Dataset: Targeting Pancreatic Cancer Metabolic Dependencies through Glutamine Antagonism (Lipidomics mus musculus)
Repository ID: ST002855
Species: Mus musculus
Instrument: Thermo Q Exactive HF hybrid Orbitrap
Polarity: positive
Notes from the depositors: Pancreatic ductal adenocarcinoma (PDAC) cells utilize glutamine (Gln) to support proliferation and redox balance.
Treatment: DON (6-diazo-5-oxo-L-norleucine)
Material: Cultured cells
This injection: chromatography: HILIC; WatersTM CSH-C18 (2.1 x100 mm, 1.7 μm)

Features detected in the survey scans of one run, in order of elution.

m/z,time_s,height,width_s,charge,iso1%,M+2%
435.9793,82,1.2e4,7,-,-,-
451.1308,83,2.5e4,9,1,37,-
468.3896,83,2.5e4,8,1,35,-
389.2511,83,1.3e4,7,-,-,-
485.3586,84,6.5e4,9,1,26,-
501.0866,84,4.5e4,9,1,31,24
371.1013,84,4.1e4,9,1,17,-
463.1305,84,2.9e4,5,-,-,-
485.1127,84,2.4e4,5,-,-,-
445.1206,84,2.2e4,5,-,-,-
362.3053,84,1.7e4,8,-,-,-
555.8898,84,1.5e4,4,-,-,-
538.1451,84,1.4e4,9,-,-,-
367.2690,86,2.9e4,8,1,20,-
424.3633,86,2.8e4,10,-,-,-
384.2956,86,2.3e4,9,-,-,-
352.0550,86,1.8e4,17,-,-,-
406.2014,87,9.8e4,8,1,31,-
442.3379,87,4.4e4,8,1,28,-
364.1906,87,3.4e4,13,-,-,-
432.1032,87,2.9e4,8,1,29,-
512.2435,87,2.0e4,10,1,36,-
398.2593,88,8.6e4,8,1,27,-
500.3795,88,4.4e4,9,1,29,-
394.1473,88,2.4e4,10,-,-,-
387.1802,90,1.1e5,9,1,30,-
425.1360,90,1.0e5,12,1,23,-
445.2339,90,9.4e4,8,1,31,-
350.3327,90,1.8e4,8,-,-,-
409.1621,91,9.1e4,10,1,22,-
503.2940,91,1.4e4,9,-,-,-
491.2600,92,1.3e5,36,1,27,-
350.2542,92,3.6e4,39,-,-,-
558.4214,92,3.3e4,9,1,38,-
434.3125,92,3.0e4,9,1,20,24
449.3488,92,2.6e4,8,-,-,-
350.9871,92,1.7e4,7,-,-,-
359.1052,92,1.6e4,8,-,-,-
514.3586,92,1.2e4,9,-,-,-
463.0807,94,3.2e4,8,1,14,-
578.9055,94,2.0e4,8,-,-,-
399.2279,94,1.8e4,13,1,25,-
388.2748,94,1.7e4,8,-,-,-
485.0627,94,1.6e4,8,1,52,-
356.0757,94,1.6e4,31,-,-,-
538.8818,94,1.5e4,5,-,-,-
428.1091,95,2.6e4,9,-,-,-
616.4634,95,2.1e4,9,1,34,-
401.0900,95,1.7e4,8,-,-,-
422.1786,95,1.7e4,10,-,-,-
470.3328,95,1.2e4,7,-,-,-
367.2494,95,1.2e4,5,-,-,-
359.2116,96,5.0e4,8,1,32,-
599.3907,96,4.5e4,9,1,43,-
384.7721,97,2.2e4,9,-,-,-
658.5105,97,1.3e4,9,1,32,-
466.3217,99,4.4e4,8,1,36,-
385.9874,99,2.5e4,6,-,-,-
614.4842,99,1.8e4,10,1,33,-
362.1597,99,1.8e4,6,-,-,-
387.1737,99,1.6e4,16,-,-,-
674.5052,99,1.5e4,8,1,40,-
387.9856,99,1.3e4,6,-,-,-
397.1396,100,2.1e4,9,-,-,-
387.1930,100,1.7e4,8,-,-,-
385.2737,100,1.7e4,14,-,-,-
365.2774,100,1.2e4,8,-,-,-
363.3102,100,1.2e4,8,-,-,-
442.1249,101,6.9e4,10,1,19,-
439.1503,101,5.2e4,9,1,22,-
499.0785,101,4.5e4,12,1,43,9
398.1737,101,3.3e4,9,-,-,-
373.1210,101,3.2e4,10,1,26,-
378.0580,101,2.4e4,14,-,-,-
521.1536,101,1.6e4,9,1,38,-
584.0557,101,1.3e4,10,1,59,-
527.1024,101,1.2e4,10,-,-,-
477.0966,103,7.7e4,9,1,18,10
691.3053,103,5.2e4,8,1,37,-
415.1058,103,4.2e4,9,1,24,35
669.3235,103,2.8e4,7,1,31,-
570.4578,103,2.2e4,12,1,33,-
388.2384,103,2.1e4,7,1,19,-
361.2736,103,1.6e4,9,-,-,-
621.3041,103,1.5e4,8,-,-,-
477.1059,103,1.5e4,10,-,-,-
643.2862,103,1.2e4,7,-,-,-
732.5475,104,1.3e4,12,-,-,-
705.3210,105,1.2e4,9,-,-,-
385.2265,108,1.3e4,18,-,-,-
493.3484,109,6.4e4,9,1,23,-
457.2771,109,5.4e4,9,1,27,-
597.9369,109,2.6e4,6,-,-,-
526.4316,109,2.5e4,12,-,-,-
473.2648,109,2.0e4,40,-,-,-
461.2855,109,1.3e4,35,-,-,-
482.4053,110,3.4e4,12,1,28,-
419.2755,110,1.9e4,34,-,-,-
554.9060,110,1.2e4,14,-,-,-
491.1122,112,8.4e4,10,1,23,10
453.1656,112,7.1e4,10,1,23,-
387.1366,112,3.4e4,10,1,14,-
541.1180,112,1.7e4,10,-,-,-
538.1439,112,1.3e4,12,-,-,-
461.3583,113,1.5e5,5,1,28,-
425.2874,113,1.1e5,5,1,22,-
384.2433,113,9.6e4,8,1,29,-
456.1400,113,8.2e4,10,1,23,6
403.3054,113,8.0e4,5,1,22,-
719.3365,113,6.2e4,8,1,42,-
513.0942,113,4.6e4,12,-,-,-
429.1216,113,4.3e4,10,1,19,35
412.1894,113,3.7e4,10,1,21,-
697.3547,113,2.9e4,9,1,48,-
491.1218,113,2.1e4,10,-,-,-
598.0715,113,1.9e4,10,1,46,-
435.3681,113,1.5e4,60,-,-,-
469.1303,113,1.2e4,9,-,-,-
839.2860,113,1.2e4,9,-,-,-
438.3792,114,3.9e4,9,1,23,-
514.0988,114,2.8e4,10,-,-,-
411.1553,114,2.0e4,10,-,-,-
535.1691,114,1.7e4,13,-,-,-
433.2961,114,1.7e4,7,-,-,-
354.9937,114,1.3e4,7,-,-,-
375.2430,116,2.7e4,8,1,35,-
446.3170,116,2.3e4,7,1,25,-
504.3238,116,1.8e4,8,1,47,58
492.3008,116,1.6e4,9,1,39,-
353.9857,116,1.2e4,7,-,-,-
468.3008,117,3.1e4,6,1,30,-
482.3167,117,3.0e4,8,1,37,-
633.3955,117,2.1e4,8,1,52,-
424.3536,117,1.4e4,6,-,-,-
429.2903,118,4.8e4,13,1,30,-
384.2533,118,3.0e4,8,1,25,-
388.2822,118,2.8e4,12,1,26,-
373.2573,118,1.5e4,8,-,-,-
645.3015,118,1.4e4,12,1,38,-
363.2893,120,2.2e4,10,-,-,-
394.3530,120,1.7e4,13,-,-,-
623.3198,120,1.5e4,9,1,42,-
430.2856,121,5.8e4,8,1,27,-
933.7847,121,1.4e4,5,-,-,-
537.8792,122,1.7e5,5,1,19,-
711.6403,122,4.3e4,5,1,42,-
597.9368,122,3.8e4,5,-,-,-
535.8838,122,3.7e4,6,-,-,-
578.9059,122,3.4e4,5,-,-,-
767.5756,122,2.5e4,8,1,54,-
691.6252,122,1.7e4,6,1,47,-
947.8001,123,6.6e4,6,1,71,22
621.3015,123,4.5e4,13,1,30,-
599.3194,123,4.1e4,13,1,29,-
643.2835,123,2.5e4,13,-,-,-
381.3265,123,1.2e4,8,1,26,-
470.1559,125,6.2e4,12,1,21,-
468.3086,125,5.3e4,9,1,29,-
527.1098,125,3.0e4,12,-,-,-
401.1522,125,1.8e4,12,1,22,-
505.1374,125,1.3e4,10,-,-,-
555.2931,125,1.3e4,8,-,-,-
555.1338,125,1.2e4,12,-,-,-
425.1709,125,1.2e4,12,-,-,-
399.2507,126,5.7e4,9,1,25,-
505.1277,126,5.3e4,12,1,23,14
467.1813,126,3.8e4,10,1,30,-
443.1373,126,2.9e4,10,1,25,41
524.2985,126,2.9e4,13,1,29,-
747.3680,126,2.5e4,8,1,36,-
426.2049,126,2.1e4,10,1,23,-
528.1142,126,2.1e4,10,-,-,-
549.1848,126,1.3e4,9,-,-,-
363.1962,127,2.1e4,12,-,-,-
353.2298,127,1.8e4,8,-,-,-
382.3428,127,1.5e4,9,-,-,-
572.4371,127,1.4e4,8,-,-,-
384.2532,129,7.5e4,8,1,28,-
581.3086,129,3.5e4,14,1,32,-
528.4108,129,1.6e4,8,1,29,-
359.2471,129,1.2e4,10,-,-,-
533.2853,130,2.1e4,9,1,24,-
359.2116,130,1.7e4,8,-,-,-
544.3398,130,1.7e4,9,1,31,-
494.3241,131,9.9e4,10,1,27,-
484.3844,131,1.6e4,8,-,-,-
511.3030,131,1.5e4,12,1,30,-
353.2587,131,1.4e4,7,-,-,-
702.5003,131,1.2e4,8,-,-,-
491.2601,132,7.7e4,30,1,27,-
411.0937,132,3.2e4,10,1,24,19
440.3583,132,1.5e4,10,-,-,-
516.3063,132,1.3e4,9,-,-,-
461.2855,132,1.2e4,29,-,-,-
658.4740,134,3.0e4,8,1,32,-
359.9877,135,1.2e5,8,1,8,43
358.9798,135,9.1e4,8,-,-,-
614.4478,135,4.6e4,8,1,29,-
360.9780,135,4.3e4,8,-,-,-
489.2274,135,1.8e4,8,1,39,-
